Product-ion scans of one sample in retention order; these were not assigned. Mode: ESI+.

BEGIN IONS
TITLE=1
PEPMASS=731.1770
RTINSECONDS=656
731.166 100
682.471 1
682.136 1
682.801 1
475.308 1
447.295 1
679.464 1
99.085 1
446.290 1
505.334 1
728.497 1
496.331 1
405.245 1
591.394 1
117.095 1
417.266 1
563.382 1
389.246 1
END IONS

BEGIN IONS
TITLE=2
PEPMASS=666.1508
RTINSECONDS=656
447.293 100
663.117 97
663.445 90
563.378 88
438.289 87
505.338 86
467.313 84
389.255 75
662.785 68
621.418 65
409.269 63
380.249 63
438.792 49
525.354 49
496.333 45
117.095 42
662.961 42
662.703 38
END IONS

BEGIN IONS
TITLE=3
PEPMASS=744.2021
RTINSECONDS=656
740.832 100
740.499 69
741.163 46
741.494 40
439.285 31
438.287 27
467.308 25
447.291 25
526.351 24
679.462 23
737.499 23
555.365 23
175.137 22
468.301 22
496.329 21
741.826 20
682.128 19
667.457 19
END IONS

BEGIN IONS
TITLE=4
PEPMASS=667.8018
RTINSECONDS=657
447.295 100
563.376 87
409.269 84
505.335 83
621.418 81
438.289 80
389.252 77
467.311 76
496.331 74
380.248 54
117.095 54
525.353 50
467.810 43
175.137 41
313.201 40
438.791 39
END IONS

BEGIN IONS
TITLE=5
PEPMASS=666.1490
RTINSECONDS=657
447.292 100
621.417 98
438.289 93
505.333 89
409.270 89
389.253 85
563.374 82
467.313 76
496.331 76
117.095 67
663.123 65
438.792 57
380.246 56
525.351 50
496.834 47
467.813 47
409.770 47
663.454 45
END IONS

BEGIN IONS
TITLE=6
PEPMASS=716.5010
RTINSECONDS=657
714.235 100
714.481 71
713.981 58
714.733 46
714.982 37
696.809 29
667.789 25
697.145 19
667.455 19
447.296 17
697.473 15
668.132 13
424.272 11
709.471 10
679.455 10
175.135 10
540.358 10
409.268 10
END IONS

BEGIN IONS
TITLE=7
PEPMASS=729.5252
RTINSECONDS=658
726.491 100
726.157 95
726.826 59
725.820 48
475.311 42
682.468 41
447.295 40
621.418 38
533.345 35
417.265 30
389.250 30
726.221 30
438.286 29
505.333 28
725.984 27
525.350 27
446.287 26
563.375 26
END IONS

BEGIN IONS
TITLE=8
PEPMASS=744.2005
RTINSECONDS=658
740.832 100
740.499 81
741.165 60
439.279 50
667.462 50
381.242 43
741.498 38
740.744 34
468.296 32
667.791 32
389.251 32
668.120 30
737.499 29
439.781 29
447.288 29
410.260 28
739.482 26
497.817 25
END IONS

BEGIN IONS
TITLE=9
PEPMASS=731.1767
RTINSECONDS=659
446.288 100
447.293 98
409.270 92
417.262 83
679.458 82
117.095 80
389.253 76
682.130 72
505.335 70
438.291 69
682.465 67
621.419 66
496.330 65
359.227 65
475.307 65
533.351 64
388.245 63
562.371 61
END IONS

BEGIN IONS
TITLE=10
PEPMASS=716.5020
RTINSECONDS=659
714.233 100
714.485 76
713.982 55
714.737 42
668.127 37
667.792 34
714.983 31
667.455 23
117.094 18
438.288 17
621.417 16
447.289 15
696.810 15
389.252 15
505.333 14
563.375 14
380.250 14
679.456 13
END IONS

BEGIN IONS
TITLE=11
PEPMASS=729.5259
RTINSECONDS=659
726.491 100
726.158 97
725.820 75
475.311 45
447.290 43
725.987 42
409.269 37
446.288 36
682.466 35
505.335 34
679.461 34
533.347 33
726.825 33
667.458 33
380.247 32
563.374 32
467.310 30
504.329 30
END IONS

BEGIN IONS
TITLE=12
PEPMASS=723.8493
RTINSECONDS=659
667.791 100
667.455 88
668.124 66
668.456 32
446.289 21
447.293 19
417.265 13
682.798 13
380.251 12
409.269 12
117.094 11
475.307 10
359.221 10
721.480 10
405.250 10
446.791 10
563.377 10
475.804 10
END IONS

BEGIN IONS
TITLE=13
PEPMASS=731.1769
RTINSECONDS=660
446.287 100
504.331 93
475.306 83
438.289 74
667.794 73
679.455 68
447.291 66
409.273 66
417.267 61
563.376 61
380.247 60
467.309 59
716.155 59
99.086 56
533.346 53
682.472 53
389.255 50
716.491 49
END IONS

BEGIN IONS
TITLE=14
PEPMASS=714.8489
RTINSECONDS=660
711.818 100
667.454 91
667.795 84
668.131 64
711.475 52
453.296 47
505.337 47
447.292 46
712.494 46
621.415 44
712.148 43
424.273 41
117.095 37
438.289 35
380.254 35
482.316 34
467.312 34
419.263 32
END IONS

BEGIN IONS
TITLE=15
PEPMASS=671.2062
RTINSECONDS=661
667.790 100
668.125 89
668.459 38
667.456 24
668.793 16
669.128 5
671.196 2
END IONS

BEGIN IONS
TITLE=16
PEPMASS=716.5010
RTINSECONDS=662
714.485 100
714.232 87
714.737 70
713.978 65
667.786 39
453.296 36
395.253 34
714.981 34
117.095 33
709.473 32
447.293 31
679.461 27
668.127 26
496.330 24
667.457 23
540.356 23
505.337 23
389.253 22
END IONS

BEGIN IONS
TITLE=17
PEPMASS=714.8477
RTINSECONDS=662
667.791 100
667.459 71
453.295 59
482.314 59
711.820 58
711.482 56
409.270 54
467.812 50
438.288 49
709.461 49
712.148 48
668.121 47
389.254 46
496.331 45
447.295 44
424.272 44
563.373 43
117.094 42
END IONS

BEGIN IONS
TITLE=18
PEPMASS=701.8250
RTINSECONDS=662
682.467 100
682.131 69
699.478 60
682.801 59
699.228 55
699.729 43
698.972 33
682.200 28
132.106 21
699.963 20
380.250 18
117.097 18
431.284 18
433.283 16
175.138 16
621.419 16
447.293 15
700.226 15
END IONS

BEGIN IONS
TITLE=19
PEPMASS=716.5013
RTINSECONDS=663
714.231 100
714.483 94
713.979 67
714.732 53
511.338 41
424.273 39
482.313 37
714.988 35
667.795 34
467.312 33
409.269 31
496.329 31
679.460 31
668.126 29
419.262 28
477.306 28
380.248 27
453.296 27
END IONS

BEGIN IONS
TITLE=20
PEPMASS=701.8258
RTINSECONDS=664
699.479 100
699.230 81
682.469 80
682.131 77
698.973 46
117.095 46
682.799 40
699.725 39
447.297 33
679.454 31
431.279 28
505.341 27
563.378 26
433.274 26
438.291 26
175.135 25
409.267 25
699.972 23
END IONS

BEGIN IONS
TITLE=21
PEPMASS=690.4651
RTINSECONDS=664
687.138 100
667.792 85
687.473 80
667.457 74
686.802 64
668.126 62
687.807 32
668.459 28
688.141 15
688.216 15
688.470 14
668.791 9
687.976 9
688.721 7
671.196 5
688.961 5
686.474 5
669.132 4
END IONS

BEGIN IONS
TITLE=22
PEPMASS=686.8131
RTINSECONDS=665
686.803 100
667.792 32
667.456 29
668.125 17
668.461 9
683.138 7
683.468 6
682.804 2
671.451 2
668.800 2
671.204 2
679.456 2
505.333 2
117.094 2
447.297 2
438.295 2
409.268 2
670.948 2
END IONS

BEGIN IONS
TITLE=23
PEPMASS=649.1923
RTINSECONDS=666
649.184 100
647.441 4
117.097 4
645.674 4
645.930 3
453.293 3
115.079 2
447.290 2
186.126 2
554.373 2
438.289 2
175.136 2
101.103 2
389.250 2
505.340 2
467.812 2
467.309 2
482.314 2
END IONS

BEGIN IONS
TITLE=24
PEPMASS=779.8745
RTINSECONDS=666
779.863 100
716.157 2
716.492 2
765.180 2
701.817 1
701.474 1
702.144 1
716.823 1
432.268 1
730.824 1
765.524 1
621.415 1
157.125 1
151.089 1
496.329 1
518.348 1
569.367 1
731.161 1
END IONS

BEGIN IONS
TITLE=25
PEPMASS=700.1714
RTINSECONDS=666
697.141 100
447.289 96
697.473 94
696.719 83
433.278 75
696.807 74
696.958 69
505.334 64
489.323 62
518.344 61
438.287 61
697.811 61
621.415 60
117.094 60
665.443 57
679.460 55
563.384 54
697.212 54
END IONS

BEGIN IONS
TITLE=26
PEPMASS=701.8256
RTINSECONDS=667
699.227 100
699.476 71
409.269 60
447.293 59
467.311 58
460.299 57
621.421 52
431.281 49
698.977 49
518.342 47
607.407 46
679.456 45
699.729 44
489.327 43
438.287 43
389.253 42
402.255 41
438.795 40
END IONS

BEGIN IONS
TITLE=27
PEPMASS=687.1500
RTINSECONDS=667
667.791 100
667.457 91
668.126 55
668.460 20
447.295 19
679.457 17
389.249 17
505.333 16
496.329 15
409.268 14
621.417 13
467.313 13
671.191 13
438.294 12
380.246 11
563.377 11
467.811 10
186.128 9
END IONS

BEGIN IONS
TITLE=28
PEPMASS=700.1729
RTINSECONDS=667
696.961 100
696.708 100
697.212 96
431.281 83
697.148 82
496.335 80
460.304 77
697.471 74
696.464 71
696.806 63
389.252 59
447.293 58
402.264 58
438.290 58
489.322 56
491.323 53
375.238 49
467.311 48
END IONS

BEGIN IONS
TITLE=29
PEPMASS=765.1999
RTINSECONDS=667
716.490 100
762.013 91
716.158 88
702.141 71
716.825 66
761.764 56
99.085 48
701.815 48
761.520 47
157.127 39
505.332 38
439.281 38
453.798 37
717.162 36
555.359 35
453.294 33
745.844 32
380.756 31
END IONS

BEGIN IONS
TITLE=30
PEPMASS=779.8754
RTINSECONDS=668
701.819 100
701.472 83
403.249 63
151.090 53
702.147 51
461.292 45
716.165 45
548.354 40
519.336 39
432.269 39
432.776 39
765.186 39
467.314 38
99.083 36
765.525 36
460.298 36
548.862 36
438.285 35
END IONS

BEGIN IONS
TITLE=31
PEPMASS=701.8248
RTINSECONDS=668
431.282 100
438.289 98
679.460 96
409.269 95
699.222 91
460.303 88
698.980 82
489.321 81
447.294 78
380.249 75
699.480 74
505.337 73
117.095 70
389.251 67
433.282 64
621.414 58
467.312 58
665.446 55
END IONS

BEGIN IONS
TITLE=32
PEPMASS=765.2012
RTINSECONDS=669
716.489 100
762.019 75
497.320 48
701.483 43
701.805 41
468.297 39
431.284 37
410.263 36
117.093 34
438.283 34
762.261 33
424.274 33
555.362 33
761.517 33
447.294 33
716.160 33
389.250 32
99.086 31
END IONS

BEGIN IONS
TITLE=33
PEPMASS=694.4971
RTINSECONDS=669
692.470 100
692.217 83
691.966 47
692.965 41
692.719 39
431.282 28
409.268 27
467.309 25
402.261 24
438.290 23
518.343 23
433.279 22
460.303 21
380.250 20
489.322 20
496.334 19
175.136 19
373.239 18
END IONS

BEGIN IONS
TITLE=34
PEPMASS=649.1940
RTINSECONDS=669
647.433 100
645.695 57
554.375 49
117.093 49
438.289 48
166.092 40
504.328 35
447.295 34
496.325 32
388.241 29
417.266 29
467.817 28
645.928 28
475.312 27
409.270 27
525.353 27
518.851 26
END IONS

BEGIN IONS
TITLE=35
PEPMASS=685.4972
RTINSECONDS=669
682.461 100
682.802 56
682.135 48
447.293 29
467.313 28
438.289 28
682.203 27
505.337 26
683.139 25
681.951 25
496.329 25
667.453 24
679.456 23
389.252 23
409.267 23
621.416 21
667.791 21
682.709 18
END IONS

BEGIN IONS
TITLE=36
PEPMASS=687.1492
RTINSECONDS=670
685.454 100
438.289 87
409.269 82
505.333 75
679.460 72
389.252 67
621.416 66
447.294 65
380.249 64
467.313 62
496.330 58
438.788 54
563.377 53
667.787 52
525.354 51
117.095 47
667.455 46
467.813 40
END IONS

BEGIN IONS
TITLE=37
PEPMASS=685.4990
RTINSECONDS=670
682.461 100
682.801 54
438.289 49
467.310 43
679.460 41
447.293 40
682.129 39
682.209 35
389.254 33
380.248 32
409.271 31
621.423 31
496.327 30
351.227 29
525.351 29
681.954 26
505.335 26
563.374 25
END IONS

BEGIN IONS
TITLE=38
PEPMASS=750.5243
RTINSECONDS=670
701.813 100
701.479 71
702.148 61
687.140 44
747.263 41
446.293 38
563.379 36
731.168 36
746.847 34
467.308 31
747.513 30
730.827 28
533.347 28
504.332 26
746.760 26
157.125 25
175.136 25
679.464 25
END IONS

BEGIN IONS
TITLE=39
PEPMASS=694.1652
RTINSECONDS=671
692.466 100
692.217 89
691.967 57
431.280 26
489.326 24
447.293 23
375.240 23
402.260 22
518.341 22
460.305 22
438.291 22
496.333 21
373.240 20
409.272 19
467.311 19
525.358 19
380.248 18
389.253 16
END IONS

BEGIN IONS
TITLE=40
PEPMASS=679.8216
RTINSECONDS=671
409.267 100
467.309 85
438.289 84
380.247 81
496.332 80
447.293 69
554.374 45
409.771 45
438.789 42
389.251 40
563.378 39
117.095 39
525.351 37
677.456 35
313.201 35
505.334 34
371.242 33
496.832 31
END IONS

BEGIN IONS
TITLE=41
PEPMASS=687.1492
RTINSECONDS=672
685.457 100
409.269 78
447.294 72
679.460 70
505.337 69
438.290 66
467.309 64
389.252 60
496.333 57
380.248 52
621.416 52
563.379 51
525.353 43
467.809 40
117.095 38
554.369 31
313.200 30
351.228 29
END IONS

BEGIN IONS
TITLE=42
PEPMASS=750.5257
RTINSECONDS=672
701.813 100
702.144 82
701.477 79
446.287 66
447.290 47
687.144 46
702.490 39
117.094 36
475.310 36
505.336 36
563.380 36
389.256 36
747.264 35
446.791 35
453.300 34
747.009 31
686.800 30
409.268 28
END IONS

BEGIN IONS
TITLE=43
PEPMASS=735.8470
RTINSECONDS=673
735.837 100
687.139 8
716.488 5
716.154 5
687.477 4
686.805 4
687.810 3
716.828 2
467.307 2
717.156 2
424.271 2
688.144 1
696.458 1
233.177 1
117.095 1
732.510 1
511.337 1
409.268 1
END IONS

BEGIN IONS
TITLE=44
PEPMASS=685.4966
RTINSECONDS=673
467.309 100
496.331 93
679.462 93
505.337 92
447.292 90
409.267 88
438.289 84
621.417 78
682.465 68
380.248 60
389.253 59
563.377 58
117.095 55
409.769 49
467.812 48
438.791 48
351.226 46
554.376 45
END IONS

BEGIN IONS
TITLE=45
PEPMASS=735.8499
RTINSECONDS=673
686.804 100
687.138 98
687.475 80
716.492 54
716.156 38
716.825 33
447.286 31
688.142 29
511.341 25
717.162 21
554.376 21
186.129 21
395.257 20
482.317 19
424.279 18
696.466 18
732.166 18
409.269 17
END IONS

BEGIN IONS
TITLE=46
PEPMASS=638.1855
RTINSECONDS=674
638.178 100
496.328 3
635.393 3
518.353 3
438.293 3
634.935 2
END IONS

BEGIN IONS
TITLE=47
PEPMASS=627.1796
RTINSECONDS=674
624.097 100
625.450 93
624.954 91
624.439 88
END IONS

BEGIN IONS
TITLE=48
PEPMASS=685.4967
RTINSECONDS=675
679.459 100
438.290 84
496.330 82
505.335 80
467.309 78
447.292 77
409.269 70
621.417 67
389.253 57
563.377 57
380.247 56
467.811 52
438.790 41
525.352 41
496.831 41
117.094 39
680.461 36
682.466 34
END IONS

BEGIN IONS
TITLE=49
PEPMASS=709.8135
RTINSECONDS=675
687.139 100
686.805 84
687.473 67
687.805 35
688.142 16
707.974 10
707.471 10
707.719 8
706.487 6
706.154 6
706.812 5
708.224 5
688.475 3
696.715 3
707.147 2
692.465 2
END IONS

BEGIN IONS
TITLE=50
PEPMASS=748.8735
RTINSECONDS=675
745.836 100
745.172 96
447.293 86
745.506 71
446.290 68
747.005 64
737.506 63
686.805 62
746.168 62
475.307 60
701.816 52
533.349 52
417.265 50
496.328 48
621.416 48
388.248 48
687.131 47
687.467 47
END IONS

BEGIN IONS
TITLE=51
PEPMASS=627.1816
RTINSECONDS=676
624.453 100
624.949 90
624.413 77
577.377 69
625.442 67
END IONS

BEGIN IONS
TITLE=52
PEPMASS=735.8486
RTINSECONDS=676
687.135 100
687.474 99
686.802 80
117.095 48
438.290 44
424.274 41
511.336 41
482.313 36
505.342 36
447.293 32
679.462 32
687.810 31
453.297 31
496.835 31
419.263 30
709.467 28
467.310 28
409.269 28
END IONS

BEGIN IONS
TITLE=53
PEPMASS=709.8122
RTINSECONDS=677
687.138 100
686.803 74
687.473 67
687.807 36
706.487 14
688.142 12
707.720 11
706.150 10
706.818 7
707.467 7
708.219 6
707.975 5
688.477 4
707.152 3
END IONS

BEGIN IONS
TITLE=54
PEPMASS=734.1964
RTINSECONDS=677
686.805 100
687.137 100
687.475 94
730.836 42
467.307 36
438.289 35
447.298 35
731.161 35
731.500 33
679.461 31
687.806 28
505.339 27
482.818 27
438.797 26
511.335 26
395.252 24
482.313 24
175.137 22
END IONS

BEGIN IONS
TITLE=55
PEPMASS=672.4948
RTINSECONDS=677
670.453 100
670.210 74
670.700 69
670.946 61
669.949 55
108.090 44
389.253 43
117.097 42
233.178 40
505.336 36
447.292 36
621.415 34
157.124 33
453.291 29
166.130 29
563.371 29
175.136 28
99.085 24
END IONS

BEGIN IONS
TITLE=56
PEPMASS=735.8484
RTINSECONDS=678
687.137 100
687.471 98
686.800 87
453.296 73
424.272 71
409.270 66
482.318 64
732.985 60
467.316 59
366.232 58
687.803 57
733.483 53
389.252 52
447.294 50
438.793 48
511.336 44
679.466 43
505.336 43
END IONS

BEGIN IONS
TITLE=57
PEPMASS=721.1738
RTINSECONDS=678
701.819 100
702.149 72
701.473 68
718.725 54
702.488 34
718.987 34
719.229 31
718.475 30
132.106 30
703.231 22
505.334 22
563.372 22
215.149 21
703.464 21
717.495 20
679.473 19
438.294 18
117.097 18
END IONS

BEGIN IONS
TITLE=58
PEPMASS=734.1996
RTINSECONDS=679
687.141 100
687.475 69
686.801 56
453.293 45
438.290 40
730.831 35
467.315 33
482.317 31
395.256 29
380.248 29
424.274 29
679.456 29
511.338 28
621.416 28
477.303 26
709.476 26
731.161 25
525.349 24
END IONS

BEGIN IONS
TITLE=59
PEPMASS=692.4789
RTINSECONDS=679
692.469 100
674.445 24
674.946 23
688.811 22
674.692 22
689.148 14
688.976 13
438.290 11
688.464 11
467.310 10
675.202 10
675.464 9
689.481 9
409.265 8
525.345 8
431.285 7
380.248 7
447.289 7
END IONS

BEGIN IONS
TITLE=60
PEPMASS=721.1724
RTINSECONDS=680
701.811 100
701.483 98
702.149 69
718.727 59
718.979 59
717.743 52
702.482 49
447.293 47
438.295 41
380.249 40
409.267 40
402.262 38
489.314 36
117.096 36
389.249 36
175.138 34
703.221 34
563.378 33
END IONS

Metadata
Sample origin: Mus musculus
Acquired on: impact
Sample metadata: latitude and longitude as deposited: 32.84 N, 117.26 W; method: LC-MS C18 positive ESI, maXis Impact; treatment: Trypanosoma cruzi infection (CL+Luc); infection phase: post; health: Chagas disease (infected); time: day 17 post-infection; extract: 50% methanol; material: feces
Accession: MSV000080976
